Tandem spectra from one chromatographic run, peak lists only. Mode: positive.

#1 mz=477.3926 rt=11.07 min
ProductMz = 256.261; 477.393; 228.232; 139.074; 151.074
rel. int. = 1.00; 0.59; 0.44; 0.33; 0.23

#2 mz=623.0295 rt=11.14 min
ProductMz = 623.033; 540.003; 603.540; 339.289; 475.996; 393.972; 455.980; 477.988; 558.018; 413.978; 394.957; 287.942; 371.971; 331.955; 290.931; 245.934; 267.941; 621.306; 269.935; 604.533
rel. int. = 1.00; 0.58; 0.55; 0.51; 0.41; 0.39; 0.38; 0.37; 0.37; 0.32; 0.30; 0.29; 0.27; 0.25; 0.23; 0.22; 0.21; 0.18; 0.17; 0.16

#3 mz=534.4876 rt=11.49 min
ProductMz = 284.291; 161.131; 445.366; 248.247
rel. int. = 1.00; 0.39; 0.31; 0.23

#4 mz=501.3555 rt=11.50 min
ProductMz = 501.355; 375.288; 376.286; 255.293
rel. int. = 1.00; 0.33; 0.10; 0.02

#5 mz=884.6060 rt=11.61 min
ProductMz = 884.605; 365.111
rel. int. = 1.00; 0.03

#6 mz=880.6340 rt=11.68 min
ProductMz = 556.531; 538.520; 557.535; 539.522; 284.294; 266.286; 272.257; 558.537; 880.634; 520.508; 540.532; 718.583; 254.246; 273.261; 267.289; 285.294; 559.542; 521.514; 313.278; 302.303; 556.443; 254.283; 719.578; 145.050; 265.271
rel. int. = 1.00; 0.58; 0.39; 0.25; 0.21; 0.17; 0.12; 0.09; 0.08; 0.06; 0.05; 0.04; 0.04; 0.03; 0.03; 0.03; 0.03; 0.03; 0.03; 0.03; 0.03; 0.02; 0.02; 0.01; 0.01

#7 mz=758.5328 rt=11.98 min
ProductMz = 758.534; 454.293; 414.304; 415.304; 184.073; 203.128
rel. int. = 1.00; 0.17; 0.12; 0.12; 0.05; 0.05

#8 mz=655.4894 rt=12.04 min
ProductMz = 655.490; 653.475; 357.279; 375.254; 337.271; 653.549; 93.071
rel. int. = 1.00; 0.15; 0.07; 0.06; 0.05; 0.05; 0.05

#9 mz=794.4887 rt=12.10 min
ProductMz = 794.490; 149.095; 792.010; 792.510; 144.079; 166.089; 262.255; 249.115; 696.541; 133.087; 135.101; 293.137; 558.423; 177.115; 161.115; 557.417; 175.093; 745.410; 701.388; 250.252; 247.104; 436.234
rel. int. = 1.00; 0.57; 0.37; 0.31; 0.26; 0.21; 0.18; 0.17; 0.13; 0.12; 0.12; 0.11; 0.11; 0.11; 0.10; 0.09; 0.08; 0.07; 0.07; 0.07; 0.06; 0.06

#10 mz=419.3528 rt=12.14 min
ProductMz = 153.056; 419.353; 154.059; 125.060; 141.055; 111.044; 126.064; 155.060; 99.045; 167.068
rel. int. = 1.00; 0.80; 0.09; 0.08; 0.04; 0.01; 0.01; 0.01; 0.01; 0.01

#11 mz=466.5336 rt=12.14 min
ProductMz = 466.534; 466.368
rel. int. = 1.00; 0.08

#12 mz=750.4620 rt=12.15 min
ProductMz = 750.462; 747.986; 149.096; 748.497; 557.418; 166.092; 581.455; 177.111; 247.101; 165.087; 747.454; 221.137; 210.118; 293.142; 168.115; 163.120; 233.173; 558.423; 582.446; 131.075; 264.267
rel. int. = 1.00; 0.22; 0.14; 0.14; 0.11; 0.11; 0.10; 0.10; 0.09; 0.08; 0.07; 0.07; 0.06; 0.06; 0.05; 0.05; 0.05; 0.05; 0.05; 0.05; 0.05

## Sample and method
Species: Homo sapiens
MS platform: maXis
Study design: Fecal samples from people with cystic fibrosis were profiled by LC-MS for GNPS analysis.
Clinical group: cystic fibrosis
Material: feces
Dataset: CF Fecal study
MassIVE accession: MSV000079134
